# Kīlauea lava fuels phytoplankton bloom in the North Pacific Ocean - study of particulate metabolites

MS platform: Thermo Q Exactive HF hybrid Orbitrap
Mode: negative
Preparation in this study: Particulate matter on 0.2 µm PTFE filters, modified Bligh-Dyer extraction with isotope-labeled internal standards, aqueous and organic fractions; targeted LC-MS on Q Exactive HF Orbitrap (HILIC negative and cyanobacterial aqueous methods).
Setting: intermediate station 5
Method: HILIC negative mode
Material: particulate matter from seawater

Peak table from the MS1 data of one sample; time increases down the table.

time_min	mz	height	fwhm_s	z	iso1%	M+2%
14.08	111.019	7.4e4	8	-	-	-
14.08	112.922	5.7e4	9	-	-	-
14.10	214.081	2.0e5	21	-	-	-
14.11	61.009	1.4e5	15	-	-	-
14.13	311.399	1.0e5	5	-	-	-
14.13	165.019	9.7e4	16	-	-	-
14.14	116.927	3.1e5	200	-	-	-
14.14	174.941	1.5e5	30	-	-	-
14.14	227.694	1.1e5	6	-	-	-
14.14	129.091	7.6e4	6	-	-	-
14.14	284.268	6.8e4	12	-	-	-
14.16	127.896	1.7e5	25	-	-	-
14.16	103.988	1.4e5	56	-	-	-
14.16	311.897	9.5e4	18	-	-	-
14.16	133.017	8.6e4	37	-	-	-
14.17	214.833	1.4e5	45	-	-	-
14.17	136.979	8.4e4	37	-	-	-
14.19	60.869	2.9e5	5	-	-	-
14.20	140.965	1.2e5	85	-	-	-
14.22	312.897	5.4e4	12	-	-	-
14.25	283.630	6.9e4	26	-	-	-
14.25	170.996	6.0e4	8	-	-	-
14.27	223.046	2.0e5	7	-	-	-
14.27	117.018	6.2e4	6	-	-	-
14.30	138.019	7.9e4	8	-	-	-
14.30	194.905	6.3e4	15	-	-	-
14.30	121.043	4.9e4	6	-	-	-
14.31	92.049	1.4e5	26	-	-	-
14.31	230.955	7.1e4	10	-	-	-
14.31	136.862	5.0e4	9	-	-	-
14.34	104.985	1.5e5	91	-	-	-
14.34	61.010	1.4e5	6	-	-	-
14.36	93.960	8.3e4	6	-	-	-
14.36	129.091	7.3e4	6	-	-	-
14.39	367.037	2.3e5	12	-	-	-
14.39	116.933	1.9e5	122	-	-	-
14.42	168.981	3.2e5	4	-	-	-
14.42	61.017	1.8e5	4	-	-	-
14.46	652.706	3.3e5	4	-	-	-
14.57	338.831	2.6e5	7	-	-	-
14.67	194.228	2.6e5	12	-	-	-
14.69	254.871	3.3e5	27	-	-	-
14.75	214.080	3.5e5	28	-	-	-
14.78	139.006	2.8e5	13	-	-	-
14.79	97.049	2.8e5	7	-	-	-
14.79	318.867	2.3e5	7	-	-	-
14.79	61.027	2.1e5	39	-	-	-
14.82	434.816	2.7e5	20	-	-	-
14.84	154.965	2.0e5	6	-	-	-
14.87	78.918	2.1e5	12	-	-	-
14.87	220.890	1.9e5	17	-	-	-
14.88	652.706	2.0e5	9	-	-	-
14.90	61.017	2.5e5	5	-	-	-
14.91	278.880	2.1e5	15	-	-	-
14.96	258.874	2.7e5	24	-	-	-
14.99	326.848	2.5e5	25	-	-	-
14.99	274.888	2.5e5	17	-	-	-
14.99	166.932	1.8e5	14	-	-	-
15.02	257.878	2.3e5	22	-	-	-
15.02	214.082	1.9e5	5	-	-	-
15.02	555.738	1.7e5	12	-	-	-
15.02	196.885	1.6e5	15	-	-	-
15.02	140.932	1.2e5	5	-	-	-
15.02	284.872	1.2e5	7	-	-	-
15.03	249.970	1.9e5	21	-	-	-
15.03	127.896	1.8e5	22	-	-	-
15.03	308.048	1.5e5	12	-	-	-
15.05	337.835	2.8e5	23	-	-	-
15.05	60.957	2.2e5	29	-	-	-
15.06	60.947	2.5e5	9	-	-	-
15.06	496.270	1.7e5	10	-	-	-
15.06	436.300	1.2e5	5	-	-	-
15.08	103.998	2.6e5	22	-	-	-
15.08	61.010	2.0e5	13	-	-	-
15.08	276.885	1.4e5	6	-	-	-
15.08	120.944	1.1e5	10	-	-	-
15.11	276.866	1.4e5	18	-	-	-
15.14	385.818	1.3e5	14	-	-	-
15.14	386.816	1.3e5	8	-	-	-
15.16	210.908	3.4e5	34	-	-	-
15.16	60.974	1.9e5	10	-	-	-
15.16	60.967	1.9e5	13	-	-	-
15.16	333.838	1.5e5	10	-	-	-
15.16	326.350	1.1e5	5	-	-	-
15.17	222.925	1.6e5	15	-	-	-
15.17	212.834	8.6e4	36	-	-	-
15.19	61.017	2.2e5	5	-	-	-
15.19	156.926	1.3e5	6	-	-	-
15.19	89.023	1.0e5	30	-	-	-
15.19	218.944	9.4e4	5	-	-	-
15.20	196.928	2.4e5	36	-	-	-
15.20	175.936	1.2e5	13	-	-	-
15.20	61.010	1.2e5	17	-	-	-
15.22	101.023	1.0e5	19	-	-	-
15.22	212.905	8.1e4	6	-	-	-
15.25	176.933	1.5e5	21	-	-	-
15.25	252.915	1.5e5	10	-	-	-
15.25	277.865	8.8e4	20	-	-	-
15.25	121.043	8.1e4	12	-	-	-
15.29	247.872	7.2e4	7	-	-	-
